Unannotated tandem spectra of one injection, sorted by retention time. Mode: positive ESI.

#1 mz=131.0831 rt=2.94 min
-----
85.084 [100.0]
84.081 [22.1]
-----

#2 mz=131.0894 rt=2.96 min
-----
131.089 [24.4]
85.084 [100.0]
84.081 [23.9]
-----

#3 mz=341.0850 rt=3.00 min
-----
330.887 [4.9]
319.930 [5.7]
315.314 [5.1]
227.143 [5.1]
191.775 [5.0]
190.023 [100.0]
174.050 [59.8]
154.072 [4.9]
120.091 [5.4]
111.029 [5.9]
96.922 [5.7]
82.945 [22.2]
81.975 [5.4]
-----

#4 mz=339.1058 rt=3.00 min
-----
174.050 [100.0]
112.896 [7.3]
80.948 [33.2]
-----

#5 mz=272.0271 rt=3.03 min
-----
190.024 [100.0]
174.049 [12.0]
145.893 [4.8]
139.915 [5.6]
112.895 [12.9]
-----

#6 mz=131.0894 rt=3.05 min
-----
131.089 [21.6]
85.084 [100.0]
84.081 [23.6]
-----

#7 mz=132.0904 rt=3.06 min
-----
132.090 [17.6]
86.087 [27.1]
86.081 [5.3]
85.084 [20.3]
84.081 [100.0]
-----

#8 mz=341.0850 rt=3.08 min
-----
261.784 [4.9]
190.023 [100.0]
174.050 [60.2]
96.922 [5.6]
82.945 [23.4]
-----

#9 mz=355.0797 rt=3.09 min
-----
190.024 [34.4]
96.922 [100.0]
-----

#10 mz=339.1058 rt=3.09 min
-----
174.050 [100.0]
173.478 [13.4]
80.948 [31.2]
-----

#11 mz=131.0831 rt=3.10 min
-----
85.084 [100.0]
84.081 [22.0]
-----

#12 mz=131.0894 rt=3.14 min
-----
131.089 [22.3]
85.084 [100.0]
84.081 [22.4]
-----

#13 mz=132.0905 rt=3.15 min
-----
132.090 [20.3]
86.090 [5.8]
86.087 [35.2]
86.081 [4.9]
85.084 [16.0]
84.081 [100.0]
-----

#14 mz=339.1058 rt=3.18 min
-----
174.050 [100.0]
80.948 [37.0]
-----

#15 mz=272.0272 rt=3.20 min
-----
190.023 [100.0]
174.050 [8.2]
112.895 [14.3]
101.080 [5.1]
97.918 [5.1]
92.921 [4.2]
68.082 [4.9]
-----

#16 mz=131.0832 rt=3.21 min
-----
85.084 [100.0]
84.081 [23.3]
-----

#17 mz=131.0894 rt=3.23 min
-----
131.089 [22.2]
85.084 [100.0]
84.081 [22.8]
-----

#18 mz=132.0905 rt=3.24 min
-----
132.090 [12.3]
86.087 [28.1]
85.084 [13.7]
84.081 [100.0]
-----

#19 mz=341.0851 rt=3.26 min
-----
315.095 [4.3]
190.023 [100.0]
174.050 [54.5]
113.106 [4.0]
96.921 [5.6]
82.945 [13.8]
66.944 [4.3]
57.913 [4.3]
-----

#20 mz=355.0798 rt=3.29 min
-----
288.027 [4.0]
247.978 [4.6]
190.024 [36.2]
98.862 [4.9]
96.922 [100.0]
-----

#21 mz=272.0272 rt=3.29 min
-----
191.164 [6.3]
190.024 [100.0]
174.049 [10.7]
130.039 [5.9]
112.895 [17.6]
112.127 [5.0]
98.951 [5.6]
80.891 [5.4]
78.014 [5.1]
71.095 [4.7]
67.051 [5.0]
57.901 [5.5]
-----

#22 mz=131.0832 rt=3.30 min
-----
85.084 [100.0]
84.081 [21.7]
-----

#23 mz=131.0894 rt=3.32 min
-----
131.089 [22.7]
85.084 [100.0]
84.081 [21.4]
-----

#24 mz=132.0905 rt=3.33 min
-----
132.090 [18.4]
86.096 [5.0]
86.087 [35.2]
85.084 [15.6]
84.081 [100.0]
-----

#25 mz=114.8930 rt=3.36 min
-----
97.076 [25.5]
97.065 [25.2]
96.081 [79.5]
91.057 [37.6]
79.054 [100.0]
72.081 [89.5]
69.070 [48.7]
-----

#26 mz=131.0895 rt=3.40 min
-----
131.089 [21.9]
85.084 [100.0]
84.081 [21.3]
-----

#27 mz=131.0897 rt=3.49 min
-----
131.090 [15.7]
90.055 [8.4]
87.091 [6.8]
85.084 [100.0]
84.081 [27.2]
-----

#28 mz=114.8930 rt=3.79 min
-----
96.080 [50.0]
79.054 [100.0]
72.081 [48.4]
69.070 [42.5]
-----

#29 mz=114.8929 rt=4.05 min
-----
96.081 [45.0]
79.054 [100.0]
72.081 [56.4]
69.070 [43.9]
-----

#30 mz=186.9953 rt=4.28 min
-----
173.479 [10.3]
149.953 [6.3]
104.992 [100.0]
62.372 [5.8]
56.566 [4.9]
53.797 [5.2]
53.545 [5.8]
50.271 [5.7]
-----

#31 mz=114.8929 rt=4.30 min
-----
114.893 [35.1]
97.065 [30.2]
96.080 [69.2]
91.057 [31.8]
79.054 [100.0]
72.081 [83.3]
69.070 [50.5]
-----

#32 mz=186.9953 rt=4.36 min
-----
116.906 [6.5]
114.963 [4.9]
104.992 [100.0]
61.065 [5.3]
-----

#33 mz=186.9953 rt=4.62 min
-----
119.070 [5.0]
108.079 [5.3]
104.992 [100.0]
-----

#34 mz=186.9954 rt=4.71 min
-----
104.992 [100.0]
59.022 [4.2]
-----

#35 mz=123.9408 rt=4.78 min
-----
112.039 [34.2]
88.097 [28.7]
83.060 [100.0]
82.945 [29.4]
82.052 [45.1]
-----

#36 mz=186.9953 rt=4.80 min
-----
130.159 [5.0]
112.896 [7.4]
104.992 [100.0]
-----

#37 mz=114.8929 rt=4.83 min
-----
96.081 [81.0]
91.057 [32.9]
80.057 [29.2]
79.054 [100.0]
72.081 [65.8]
71.008 [27.7]
69.070 [38.5]
-----

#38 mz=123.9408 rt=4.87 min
-----
96.044 [42.3]
89.951 [33.8]
83.060 [100.0]
82.945 [61.8]
80.050 [30.4]
75.083 [27.1]
-----

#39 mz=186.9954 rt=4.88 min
-----
173.478 [22.1]
104.992 [100.0]
-----

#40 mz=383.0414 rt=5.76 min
-----
383.040 [33.7]
366.013 [19.9]
253.998 [6.0]
226.109 [4.4]
218.942 [21.7]
214.006 [100.0]
202.968 [12.2]
195.146 [4.2]
192.024 [31.9]
174.997 [9.4]
162.819 [4.5]
144.927 [4.8]
136.940 [84.6]
134.018 [5.8]
120.966 [11.4]
106.935 [4.3]
62.906 [4.2]
-----

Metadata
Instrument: Thermo Fusion
Method: positive ion mode
Material: metabolite standards
Run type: standard
Dataset: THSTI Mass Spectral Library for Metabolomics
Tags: metabolomics, standards
